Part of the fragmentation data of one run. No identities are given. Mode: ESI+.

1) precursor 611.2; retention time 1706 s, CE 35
strong (>30%): 397.3 448.4 449.0
medium (5-30%): 287.1 368.2 398.3 450.1 577.2
weak (<5%): 195.1

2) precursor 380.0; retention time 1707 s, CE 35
strong (>30%): 311.0 311.9
medium (5-30%): 310.0 312.9

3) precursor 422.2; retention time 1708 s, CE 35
strong (>30%): 293.1
medium (5-30%): 273.1 274.1 275.2 276.1 294.2
weak (<5%): 176.0

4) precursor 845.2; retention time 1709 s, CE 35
strong (>30%): 303.1 449.0

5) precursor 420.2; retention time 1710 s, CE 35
strong (>30%): 273.2
medium (5-30%): 274.2
weak (<5%): 402.1

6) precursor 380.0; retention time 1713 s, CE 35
strong (>30%): 260.2 311.0 311.9
medium (5-30%): 310.0 313.0

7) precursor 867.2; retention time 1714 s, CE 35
strong (>30%): 721.1 722.1
medium (5-30%): 419.2
weak (<5%): 576.9 723.1

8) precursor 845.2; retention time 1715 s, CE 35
strong (>30%): 303.1 449.0

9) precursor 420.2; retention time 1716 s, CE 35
strong (>30%): 273.2
medium (5-30%): 274.2

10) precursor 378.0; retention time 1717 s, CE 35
strong (>30%): 309.9
medium (5-30%): 308.1 309.1 310.9

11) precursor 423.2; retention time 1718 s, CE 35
strong (>30%): 293.1
medium (5-30%): 275.2 405.2

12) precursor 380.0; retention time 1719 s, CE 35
strong (>30%): 260.2 310.9 311.9
medium (5-30%): 309.9 313.0

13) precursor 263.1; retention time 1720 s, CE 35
strong (>30%): 144.1 217.1 241.1 244.1 245.1
medium (5-30%): 98.1 102.1 116.2 124.2 126.1 162.1 173.0 201.2 214.2 219.1 226.2 233.0 246.1

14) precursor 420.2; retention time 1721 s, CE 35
strong (>30%): 273.2
medium (5-30%): 274.2 300.1 402.2

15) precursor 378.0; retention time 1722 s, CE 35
strong (>30%): 309.9
medium (5-30%): 308.0 309.1 310.9

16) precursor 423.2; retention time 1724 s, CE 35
strong (>30%): 293.1
medium (5-30%): 275.1 405.2

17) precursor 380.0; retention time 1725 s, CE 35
strong (>30%): 311.0 312.0
medium (5-30%): 260.2 310.0 312.9

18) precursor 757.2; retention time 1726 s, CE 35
strong (>30%): 287.1 433.0
medium (5-30%): 595.0
weak (<5%): 449.1

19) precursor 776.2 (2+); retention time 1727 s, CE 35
strong (>30%): 487.3 560.2 703.3
medium (5-30%): 287.2 344.1 344.7 468.3 488.2 541.3 561.4 630.0 630.9 649.2 704.1 795.0 1081.0 1227.1 1228.1

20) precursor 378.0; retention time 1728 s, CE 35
strong (>30%): 310.0
medium (5-30%): 308.0 309.2 310.9

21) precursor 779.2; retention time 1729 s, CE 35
strong (>30%): 633.2
medium (5-30%): 347.1 634.2 704.3
weak (<5%): 348.3

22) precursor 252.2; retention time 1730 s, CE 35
strong (>30%): 207.0
medium (5-30%): 175.1 208.2 211.1

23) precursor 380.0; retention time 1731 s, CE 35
strong (>30%): 311.0 311.9
medium (5-30%): 309.9 313.0

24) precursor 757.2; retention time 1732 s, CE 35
strong (>30%): 287.1 433.0
medium (5-30%): 594.9

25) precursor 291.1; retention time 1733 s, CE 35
strong (>30%): 123.1 139.0 165.1
medium (5-30%): 124.1 140.0 147.2 151.1 249.1 251.1 272.5 273.1
weak (<5%): 166.1

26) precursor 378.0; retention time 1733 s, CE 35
strong (>30%): 309.3 310.0
medium (5-30%): 308.1 311.0

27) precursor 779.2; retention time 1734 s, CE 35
strong (>30%): 633.1
medium (5-30%): 347.2 634.2

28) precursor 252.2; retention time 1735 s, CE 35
strong (>30%): 207.1
medium (5-30%): 175.1 208.2

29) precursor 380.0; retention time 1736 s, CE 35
strong (>30%): 311.0 312.0
medium (5-30%): 310.0 313.0

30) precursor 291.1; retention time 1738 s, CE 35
strong (>30%): 123.1 139.0 165.1
medium (5-30%): 124.2 140.1 147.1 151.0 249.0 251.2 272.4 273.2

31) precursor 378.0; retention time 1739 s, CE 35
strong (>30%): 310.0
medium (5-30%): 309.2 311.0
weak (<5%): 308.0

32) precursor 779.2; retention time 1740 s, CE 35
strong (>30%): 633.1
medium (5-30%): 347.1 634.1
weak (<5%): 635.2

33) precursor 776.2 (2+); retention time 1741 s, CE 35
strong (>30%): 287.1 487.3 560.1 703.1 703.8 1227.1 1228.1
medium (5-30%): 344.1 433.0 541.0 560.7 630.1 649.0 795.1 1081.0 1082.0 1119.0 1120.1

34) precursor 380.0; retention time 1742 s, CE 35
strong (>30%): 310.9 312.0
medium (5-30%): 309.9 313.1

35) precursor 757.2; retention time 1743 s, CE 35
strong (>30%): 287.1 433.0 594.9

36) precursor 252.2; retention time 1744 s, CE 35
strong (>30%): 207.0
medium (5-30%): 175.1 208.2

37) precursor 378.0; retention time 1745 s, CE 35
strong (>30%): 310.0
medium (5-30%): 309.0 310.9
weak (<5%): 308.0

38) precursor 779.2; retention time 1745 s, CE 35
strong (>30%): 633.2
medium (5-30%): 347.1 634.2

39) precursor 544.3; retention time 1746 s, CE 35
strong (>30%): 214.1 331.2 415.2
medium (5-30%): 185.2 202.3 203.2 215.1 314.2 332.3 416.2 469.3 470.3 487.3
weak (<5%): 186.2 270.2

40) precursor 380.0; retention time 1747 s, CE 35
strong (>30%): 311.0 311.9
medium (5-30%): 309.9 313.1

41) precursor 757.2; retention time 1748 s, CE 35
strong (>30%): 287.1 432.9 594.8

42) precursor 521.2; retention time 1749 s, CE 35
strong (>30%): 161.1 163.0 311.1 323.1 341.0 358.7
medium (5-30%): 179.0 187.1 217.0 279.2 291.1 325.2 449.1 485.2 503.1
weak (<5%): 175.3

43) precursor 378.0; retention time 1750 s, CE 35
strong (>30%): 309.9
medium (5-30%): 308.1 309.2 311.0

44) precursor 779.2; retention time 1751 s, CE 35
strong (>30%): 633.2
medium (5-30%): 347.2 634.2

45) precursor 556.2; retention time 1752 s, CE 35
strong (>30%): 341.0 520.9
medium (5-30%): 311.1 323.1 358.9 520.3
weak (<5%): 503.1

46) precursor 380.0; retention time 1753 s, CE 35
strong (>30%): 311.0 311.9
medium (5-30%): 309.9 312.9

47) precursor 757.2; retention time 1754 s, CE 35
strong (>30%): 287.2 433.0 594.8

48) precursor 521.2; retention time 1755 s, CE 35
strong (>30%): 161.2 163.1 311.2 323.2 341.1 358.3 358.9
medium (5-30%): 179.1 187.1 217.1 291.3 503.2
weak (<5%): 279.3

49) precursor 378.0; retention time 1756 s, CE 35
strong (>30%): 309.9
medium (5-30%): 308.0 309.0 311.0

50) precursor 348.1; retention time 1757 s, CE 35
strong (>30%): 124.1 142.0 262.2 312.1 330.2
medium (5-30%): 125.1 166.2 184.2 263.3 268.3 286.2 304.2 313.1 331.2
weak (<5%): 143.2 190.2

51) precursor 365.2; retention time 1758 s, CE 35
strong (>30%): 248.7 320.6 348.1
medium (5-30%): 230.9 250.0 320.0 349.1
weak (<5%): 303.1 321.7

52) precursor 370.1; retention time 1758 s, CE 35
strong (>30%): 299.1 326.1 343.1
medium (5-30%): 227.1 271.0 284.1 300.1 308.2 327.2 344.1

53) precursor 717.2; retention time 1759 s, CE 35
strong (>30%): 370.1

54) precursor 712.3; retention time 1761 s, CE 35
strong (>30%): 275.2 301.3 364.1 437.8 499.1 540.5 548.3 549.1 612.1 621.0 630.0 663.4 688.5 692.5 693.6 694.3 695.6 698.5

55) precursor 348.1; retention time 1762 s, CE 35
strong (>30%): 124.1 142.1 166.1 262.2 312.1 330.2
medium (5-30%): 125.2 143.1 184.0 263.3 268.1 304.1 313.1 331.2
weak (<5%): 189.2 190.2 244.3 286.3

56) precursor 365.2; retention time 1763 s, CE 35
strong (>30%): 248.9 320.7 348.0
medium (5-30%): 230.8 250.1 320.0 321.8 349.2
weak (<5%): 303.0

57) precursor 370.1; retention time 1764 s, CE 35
strong (>30%): 271.1 299.2 326.1 343.1
medium (5-30%): 227.1 284.2 327.3 344.2
weak (<5%): 300.2

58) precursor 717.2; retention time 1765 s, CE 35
strong (>30%): 370.1
weak (<5%): 541.7

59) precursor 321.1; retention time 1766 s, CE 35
strong (>30%): 274.2 275.2 279.1 284.3 302.2 303.2
medium (5-30%): 188.7 205.0 234.2 246.1 252.1 270.8 285.1 292.4 293.3 296.6 301.5 306.3

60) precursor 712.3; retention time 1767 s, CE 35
strong (>30%): 271.1 303.2 370.3 410.1 417.0 500.4 537.5 545.2 548.3 574.3 575.5 611.3 613.2 647.4 667.1 692.2 693.5 703.7

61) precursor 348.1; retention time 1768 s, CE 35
strong (>30%): 124.0 142.0 262.1 312.2 330.1
medium (5-30%): 125.0 143.0 166.1 167.1 184.1 189.0 268.1 286.2 304.1 305.2 331.3
weak (<5%): 263.2

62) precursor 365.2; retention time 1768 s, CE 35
strong (>30%): 230.9 248.9 320.7 348.1
medium (5-30%): 248.2 250.0 320.0 321.7 349.1
weak (<5%): 126.9

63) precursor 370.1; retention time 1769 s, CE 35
strong (>30%): 271.1 299.1 326.2 343.1
medium (5-30%): 227.1 284.2 300.2 327.3 344.1

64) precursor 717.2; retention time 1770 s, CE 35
strong (>30%): 370.1

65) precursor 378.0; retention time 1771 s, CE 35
strong (>30%): 310.0
medium (5-30%): 309.3 311.1
weak (<5%): 308.1

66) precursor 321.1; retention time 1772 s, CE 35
strong (>30%): 274.1 275.2 279.2 284.1 302.1
medium (5-30%): 116.2 154.1 221.1 246.2 265.4 270.1 271.1 278.6 285.1 292.2 293.0 296.8 303.2

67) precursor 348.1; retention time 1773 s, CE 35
strong (>30%): 124.1 142.1 166.1 262.2 312.1 330.2
medium (5-30%): 125.1 268.2 286.1 304.1 313.2 331.0
weak (<5%): 184.1 189.1

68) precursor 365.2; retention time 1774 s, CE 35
strong (>30%): 230.8 248.8 320.7 348.0
medium (5-30%): 249.8 319.9 349.2
weak (<5%): 127.0 303.1 321.8

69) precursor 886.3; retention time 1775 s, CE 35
strong (>30%): 453.9
medium (5-30%): 273.9 287.1 292.1 433.0 594.9

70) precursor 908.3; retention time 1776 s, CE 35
strong (>30%): 476.2 762.2 763.2
medium (5-30%): 477.2 764.2 851.2

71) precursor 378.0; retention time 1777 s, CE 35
strong (>30%): 309.9
medium (5-30%): 307.9 309.2 311.0

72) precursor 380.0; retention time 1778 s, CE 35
strong (>30%): 311.0 311.9
medium (5-30%): 310.0 313.0

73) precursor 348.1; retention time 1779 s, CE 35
strong (>30%): 124.0 142.1 262.2 330.0
medium (5-30%): 125.1 166.1 184.1 268.2 303.1 304.2 311.0 312.2 313.3 331.2
weak (<5%): 143.3 169.1 189.1 286.0

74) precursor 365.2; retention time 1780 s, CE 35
strong (>30%): 248.8 320.6 348.0
medium (5-30%): 230.8 249.9 303.0 321.6 349.0

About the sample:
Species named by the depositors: Lotus japonicus
MS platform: LTQ-FT (Thermo Fisher Scientific)
Run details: ecotype: MG-20; organism: Lotus japonicus; tissue: flower
Dataset: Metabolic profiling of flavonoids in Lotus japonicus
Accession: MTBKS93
